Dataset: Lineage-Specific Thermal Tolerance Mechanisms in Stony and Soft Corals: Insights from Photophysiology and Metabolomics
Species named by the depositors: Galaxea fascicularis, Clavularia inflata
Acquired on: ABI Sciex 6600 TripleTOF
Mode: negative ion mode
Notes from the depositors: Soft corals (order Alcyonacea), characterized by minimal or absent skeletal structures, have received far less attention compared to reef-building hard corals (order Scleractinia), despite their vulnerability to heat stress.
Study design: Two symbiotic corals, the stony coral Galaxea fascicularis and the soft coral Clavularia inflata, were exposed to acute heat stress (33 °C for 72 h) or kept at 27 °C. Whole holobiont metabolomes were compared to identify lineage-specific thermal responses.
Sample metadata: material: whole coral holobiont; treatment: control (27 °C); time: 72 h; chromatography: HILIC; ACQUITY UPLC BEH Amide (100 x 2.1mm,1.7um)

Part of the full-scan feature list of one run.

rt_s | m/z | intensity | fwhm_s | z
36 | 229.055 | 3.6e6 | 4 | -
36 | 193.051 | 3.3e6 | 5 | -
36 | 285.073 | 3.3e6 | 7 | -
37 | 805.549 | 1.2e7 | 4 | -
37 | 249.052 | 1.1e7 | 11 | -
37 | 244.082 | 1.0e7 | 4 | -
37 | 215.076 | 5.6e6 | 6 | -
37 | 174.020 | 5.3e6 | 9 | -
37 | 224.020 | 3.9e6 | 6 | -
38 | 313.104 | 1.3e7 | 3 | -
38 | 295.301 | 1.3e7 | 4 | -
38 | 362.099 | 1.3e7 | 3 | -
38 | 821.545 | 1.2e7 | 3 | -
38 | 464.168 | 1.2e7 | 5 | -
38 | 491.142 | 1.1e7 | 6 | -
38 | 826.427 | 8.8e6 | 3 | -
38 | 248.020 | 8.7e6 | 4 | -
38 | 937.514 | 8.5e6 | 5 | 1
38 | 395.110 | 6.1e6 | 7 | -
38 | 118.030 | 4.8e6 | 9 | -
38 | 234.125 | 3.3e6 | 6 | -
38 | 837.541 | 3.2e6 | 3 | -
38 | 283.094 | 1.3e7 | 5 | -
38 | 236.990 | 9.7e6 | 5 | -
38 | 256.046 | 7.5e6 | 5 | -
38 | 408.142 | 7.0e6 | 3 | -
38 | 319.094 | 5.9e6 | 3 | -
38 | 381.094 | 5.7e6 | 6 | -
38 | 299.089 | 5.7e6 | 5 | -
38 | 415.180 | 4.6e6 | 6 | -
38 | 339.200 | 3.5e6 | 5 | -
38 | 193.098 | 3.3e6 | 9 | -
39 | 386.109 | 1.3e7 | 5 | -
39 | 171.012 | 1.3e7 | 6 | -
39 | 271.047 | 1.3e7 | 3 | -
39 | 199.061 | 1.2e7 | 5 | -
39 | 237.052 | 1.2e7 | 5 | -
39 | 492.310 | 9.7e6 | 3 | -
39 | 809.547 | 9.5e6 | 3 | -
39 | 281.285 | 9.3e6 | 3 | -
